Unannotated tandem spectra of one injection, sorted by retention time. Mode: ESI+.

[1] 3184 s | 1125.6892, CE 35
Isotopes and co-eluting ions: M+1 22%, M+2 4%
* (995.6814 5)
* (1066.6158 100)
* (1067.6351 75)
* (1096.6165 4)
* (1106.6432 20)
* (1107.6738 17)

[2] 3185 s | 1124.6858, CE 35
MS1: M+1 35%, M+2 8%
* (994.5853 7)
* (995.6992 5)
* (1037.6423 4)
* (1065.6649 100)
* (1066.6455 83)
* (1105.6443 25)
* (1106.7329 20)

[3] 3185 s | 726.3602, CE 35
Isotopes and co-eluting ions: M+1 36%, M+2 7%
* (243.3043 5)
* (306.9139 4)
* (524.7473 16)
* (571.2711 7)
* (572.6989 6)
* (573.4671 8)
* (595.3924 27)
* (596.4098 100)
* (606.4426 7)
* (607.4101 5)
* (608.3333 17)
* (609.1775 61)
* (610.9987 10)
* (613.2344 30)
* (614.3349 7)
* (627.2856 5)
* (639.5566 10)
* (680.2905 10)
* (693.6426 5)
* (698.9625 6)
* (707.3414 31)
* (708.3133 83)

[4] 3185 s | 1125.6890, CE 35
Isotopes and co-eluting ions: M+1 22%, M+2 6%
* (995.6479 7)
* (996.6060 6)
* (1066.6050 92)
* (1067.5952 100)
* (1106.6453 19)
* (1107.6998 26)

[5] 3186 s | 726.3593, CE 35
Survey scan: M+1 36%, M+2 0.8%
* (429.1652 15)
* (544.3879 4)
* (567.4105 5)
* (593.5538 10)
* (596.0377 45)
* (596.6636 71)
* (597.4352 12)
* (608.2086 14)
* (609.3051 100)
* (613.5074 19)
* (622.5291 4)
* (652.6116 4)
* (665.5063 4)
* (670.3274 9)
* (679.3732 6)
* (690.1937 9)
* (694.3637 7)
* (707.2420 18)
* (708.1208 76)

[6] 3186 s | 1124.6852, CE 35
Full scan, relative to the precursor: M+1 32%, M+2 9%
* (994.5791 7)
* (995.5510 7)
* (1037.7343 5)
* (1038.6396 5)
* (1065.6506 100)
* (1066.6455 97)
* (1105.6302 21)
* (1106.6509 23)

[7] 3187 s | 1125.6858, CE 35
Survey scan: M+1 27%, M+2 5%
* (995.6243 6)
* (996.7419 5)
* (1066.6511 100)
* (1067.6433 74)
* (1106.6542 21)
* (1107.7114 20)

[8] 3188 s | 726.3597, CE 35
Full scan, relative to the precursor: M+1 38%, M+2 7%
* (311.3298 9)
* (318.2393 12)
* (428.0868 6)
* (493.5443 4)
* (514.4128 8)
* (532.1754 11)
* (572.4103 8)
* (596.2974 100)
* (608.4471 26)
* (609.3080 76)
* (611.2661 7)
* (611.9332 5)
* (613.2834 17)
* (614.2504 24)
* (627.1827 5)
* (639.7016 19)
* (662.7787 18)
* (664.3189 7)
* (676.9178 12)
* (707.3815 49)
* (708.3654 98)

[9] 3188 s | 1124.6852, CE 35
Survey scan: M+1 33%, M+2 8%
* (994.6078 7)
* (995.6050 7)
* (1038.6990 4)
* (1065.6935 90)
* (1066.6648 100)
* (1096.7518 4)
* (1105.6429 20)
* (1106.6694 23)

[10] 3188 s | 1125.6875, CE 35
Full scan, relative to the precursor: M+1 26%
* (995.5938 8)
* (996.6302 5)
* (1038.6060 4)
* (1066.0671 21)
* (1066.7208 100)
* (1067.6731 80)
* (1096.6072 5)
* (1106.5950 29)
* (1107.6644 20)

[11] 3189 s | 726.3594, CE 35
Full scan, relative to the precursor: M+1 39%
* (373.3724 4)
* (433.5196 7)
* (507.7936 5)
* (514.4766 6)
* (594.0730 9)
* (595.9557 23)
* (596.5596 93)
* (599.3646 5)
* (608.1666 13)
* (609.3471 100)
* (611.8825 4)
* (613.6096 28)
* (614.5737 5)
* (698.8286 9)
* (707.5239 24)
* (708.1721 54)
* (708.9084 6)

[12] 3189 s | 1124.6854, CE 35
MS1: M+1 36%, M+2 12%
* (994.5437 8)
* (995.6373 6)
* (1065.6953 100)
* (1066.6526 96)
* (1095.6941 5)
* (1105.6875 24)
* (1106.6688 24)

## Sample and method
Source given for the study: Brassica oleracea var. capitata
Mass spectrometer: LTQ-FT (Thermo Fisher Scientific)
Run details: cultivar: Kanpachi; tissue: leaf; organism: Brassica oleracea var. capitata
Dataset: Comparison of leaf metabolites among cabbage varieties
